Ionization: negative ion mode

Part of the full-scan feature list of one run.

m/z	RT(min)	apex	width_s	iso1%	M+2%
474.141	4.83	4.8e1	9	-	-
562.051	4.86	3.3e2	5	-	-
649.066	4.86	6.0e1	6	-	-
914.350	4.86	3.2e1	9	50	-
463.141	4.88	1.3e3	4	23	-
888.193	4.88	7.3e2	4	-	-
563.036	4.88	4.8e2	4	-	-
547.141	4.88	4.7e2	3	-	-
565.030	4.88	1.9e2	4	-	-
519.060	4.88	1.5e2	5	-	-
517.068	4.88	1.1e2	4	-	-
153.054	4.88	9.7e1	3	-	-
122.968	4.88	7.8e1	6	-	-
517.134	4.88	6.8e1	8	-	-
622.989	4.88	6.0e1	4	-	-
620.985	4.88	5.7e1	7	-	-
542.002	4.88	4.9e1	4	-	-
665.974	4.88	4.4e1	3	-	-
223.058	4.88	3.3e1	6	-	-
507.151	4.88	3.1e1	6	-	-
623.157	4.90	1.6e2	4	-	-
668.989	4.90	5.8e1	9	-	-
521.199	4.93	3.6e1	7	-	-
533.159	4.95	2.3e2	6	-	-
478.084	4.95	1.0e2	6	-	-
160.889	4.95	3.9e1	8	-	-
248.933	4.95	2.6e1	9	-	-
494.082	4.97	9.2e1	5	-	-
857.243	4.98	1.3e3	4	48	16
913.167	4.98	9.2e1	9	-	-
985.123	4.98	2.6e1	5	-	-
981.253	5.00	7.5e1	7	-	-
159.893	5.00	4.3e1	61	-	-
447.090	5.03	3.2e2	3	-	-
916.160	5.05	2.5e1	13	-	-
519.182	5.07	2.4e2	6	-	-
146.901	5.12	2.5e1	9	-	-
729.227	5.12	2.5e1	12	-	-
158.892	5.14	3.1e1	35	-	-
389.119	5.14	3.1e1	4	-	-
